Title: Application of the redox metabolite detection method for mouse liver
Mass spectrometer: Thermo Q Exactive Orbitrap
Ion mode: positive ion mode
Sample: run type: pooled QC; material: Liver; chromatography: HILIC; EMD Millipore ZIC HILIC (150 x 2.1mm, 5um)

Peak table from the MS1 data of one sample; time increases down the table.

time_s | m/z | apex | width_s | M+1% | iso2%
1212 | 114.055 | 2.2e4 | 42 | - | -
1213 | 382.796 | 8.2e4 | 24 | - | -
1213 | 542.690 | 5.6e4 | 21 | - | -
1213 | 340.804 | 5.6e4 | 21 | - | -
1213 | 504.734 | 3.4e4 | 9 | - | -
1213 | 438.752 | 2.6e4 | 27 | - | -
1213 | 112.112 | 2.6e4 | 38 | - | -
1215 | 482.752 | 4.5e4 | 27 | - | -
1215 | 606.752 | 2.8e4 | 17 | - | -
1215 | 384.794 | 2.4e4 | 14 | - | -
1216 | 420.752 | 1.3e5 | 24 | - | -
1216 | 260.857 | 6.1e4 | 45 | - | -
1216 | 422.749 | 4.6e4 | 30 | - | -
1216 | 478.715 | 3.9e4 | 17 | - | -
1216 | 720.619 | 2.7e4 | 21 | - | -
1216 | 127.087 | 2.4e4 | 42 | - | -
1218 | 658.615 | 2.7e4 | 23 | - | -
1218 | 245.978 | 2.7e4 | 44 | - | -
1219 | 476.719 | 4.9e4 | 23 | - | -
1219 | 782.618 | 3.0e4 | 36 | - | -
1219 | 444.795 | 2.3e4 | 14 | - | -
1221 | 682.662 | 3.6e4 | 24 | - | -
1221 | 644.708 | 3.5e4 | 26 | - | -
1221 | 560.661 | 3.2e4 | 39 | - | -
1221 | 582.708 | 3.2e4 | 26 | - | -
1222 | 558.664 | 6.1e4 | 41 | - | -
1224 | 300.811 | 1.4e5 | 47 | - | -
1224 | 356.778 | 9.4e4 | 39 | - | -
1224 | 498.726 | 6.9e4 | 38 | - | -
1224 | 460.770 | 4.7e4 | 44 | - | -
1224 | 445.120 | 2.7e4 | 17 | - | -
1224 | 759.220 | 2.3e4 | 30 | - | -
1225 | 354.780 | 2.1e5 | 42 | - | -
1225 | 436.725 | 1.3e5 | 39 | - | -
1225 | 398.770 | 1.2e5 | 39 | - | -
1225 | 560.726 | 6.3e4 | 36 | - | -
1225 | 176.872 | 5.0e4 | 9 | - | -
1225 | 342.139 | 4.8e4 | 17 | - | -
1225 | 520.708 | 4.4e4 | 29 | - | -
1225 | 636.637 | 3.9e4 | 33 | - | -
1225 | 161.905 | 2.7e4 | 27 | - | -
1227 | 685.202 | 2.7e4 | 42 | - | -
1227 | 674.588 | 2.6e4 | 35 | - | -
1227 | 774.548 | 2.3e4 | 27 | - | -
1227 | 696.574 | 2.3e4 | 29 | - | -
1228 | 138.920 | 7.6e4 | 36 | - | -
1228 | 438.723 | 5.9e4 | 38 | - | -
1228 | 598.682 | 5.4e4 | 30 | - | -
1228 | 760.637 | 3.9e4 | 14 | - | -
1228 | 500.724 | 3.4e4 | 33 | - | -
1228 | 662.680 | 3.0e4 | 29 | - | -
1228 | 624.724 | 2.3e4 | 32 | - | -
1230 | 376.788 | 1.3e5 | 32 | - | -
1230 | 414.744 | 1.2e5 | 33 | - | -
1230 | 452.699 | 8.3e4 | 30 | - | -
1230 | 476.744 | 6.9e4 | 29 | - | -
1230 | 254.865 | 6.5e4 | 42 | - | -
1230 | 416.742 | 5.9e4 | 33 | - | -
1230 | 698.637 | 4.6e4 | 32 | 50 | 72
1230 | 336.811 | 4.5e4 | 36 | - | -
1230 | 494.690 | 4.4e4 | 27 | - | -
1230 | 798.594 | 3.6e4 | 32 | - | -
1230 | 562.724 | 3.6e4 | 26 | - | -
1230 | 98.984 | 3.5e4 | 14 | - | -
1230 | 338.832 | 3.5e4 | 39 | - | -
1230 | 836.548 | 3.2e4 | 26 | - | -
1230 | 544.668 | 3.2e4 | 23 | - | -
1230 | 638.635 | 2.8e4 | 23 | - | -
1230 | 752.567 | 2.7e4 | 24 | - | -
1230 | 418.756 | 2.4e4 | 33 | - | -
1232 | 536.683 | 6.2e4 | 36 | 36 | 53
1232 | 278.829 | 4.9e4 | 32 | - | -
1232 | 616.653 | 3.1e4 | 27 | - | -
1232 | 228.886 | 3.0e4 | 41 | - | -
1232 | 606.667 | 2.4e4 | 15 | - | -
1232 | 159.065 | 2.3e4 | 47 | - | -
1232 | 616.626 | 2.3e4 | 26 | - | -
1233 | 370.754 | 1.9e5 | 29 | - | -
1233 | 614.655 | 4.3e4 | 29 | - | -
1233 | 454.698 | 3.9e4 | 30 | - | -
1233 | 508.665 | 3.8e4 | 26 | - | -
1233 | 736.594 | 3.5e4 | 30 | - | -
1233 | 554.653 | 2.7e4 | 20 | - | -
1235 | 232.842 | 2.2e5 | 38 | - | -
1235 | 96.928 | 1.1e5 | 41 | - | -
1235 | 234.840 | 7.7e4 | 35 | - | -
1235 | 576.700 | 7.0e4 | 27 | - | -
1235 | 492.692 | 5.1e4 | 38 | - | -
1235 | 400.768 | 5.1e4 | 36 | - | -
1235 | 678.654 | 3.1e4 | 26 | - | -
1235 | 640.698 | 3.0e4 | 26 | - | -
1235 | 176.867 | 2.8e4 | 15 | - | -
1235 | 607.667 | 2.4e4 | 8 | - | -
1236 | 316.785 | 1.9e5 | 30 | - | -
1236 | 514.700 | 7.4e4 | 26 | - | -
1236 | 638.700 | 5.3e4 | 29 | - | -
1236 | 622.726 | 5.2e4 | 35 | - | -
1236 | 676.655 | 4.8e4 | 29 | - | -
1236 | 660.682 | 4.8e4 | 41 | - | -
1236 | 378.786 | 4.4e4 | 32 | - | -
1236 | 552.656 | 3.9e4 | 24 | - | -
1236 | 478.742 | 3.4e4 | 33 | - | -
1236 | 578.698 | 3.4e4 | 30 | - | -
1236 | 516.698 | 3.3e4 | 27 | - | -
1236 | 470.701 | 3.1e4 | 39 | - | -
1236 | 800.592 | 3.0e4 | 26 | - | -
1236 | 714.610 | 2.7e4 | 15 | - | -
1236 | 776.611 | 2.3e4 | 21 | - | -
1236 | 716.609 | 2.3e4 | 14 | - | -
1236 | 838.545 | 2.3e4 | 23 | - | -
1238 | 276.831 | 1.6e5 | 33 | - | -
1238 | 372.752 | 8.2e4 | 29 | - | -
1238 | 234.865 | 3.3e4 | 9 | - | -
1238 | 590.611 | 3.0e4 | 26 | - | -
1238 | 652.610 | 2.8e4 | 20 | - | -
1238 | 233.079 | 2.3e4 | 26 | - | -
1239 | 898.548 | 2.5e4 | 23 | - | -
1239 | 441.261 | 2.4e4 | 29 | - | -
1239 | 290.832 | 2.3e4 | 33 | - | -
1241 | 178.880 | 2.7e4 | 33 | - | -
1242 | 574.638 | 6.5e4 | 32 | - | -
1242 | 180.872 | 6.5e4 | 41 | - | -
1242 | 576.635 | 3.9e4 | 33 | - | -
1242 | 600.680 | 3.3e4 | 17 | - | -
1242 | 758.571 | 3.3e4 | 33 | - | -
1242 | 592.609 | 3.1e4 | 20 | - | -
1242 | 318.783 | 2.6e4 | 26 | - | -
1242 | 517.703 | 2.5e4 | 8 | - | -
1245 | 243.980 | 1.8e5 | 48 | - | -
1245 | 288.007 | 2.7e4 | 47 | - | -
1245 | 720.619 | 2.3e4 | 11 | - | -
1250 | 658.615 | 2.5e4 | 12 | - | -
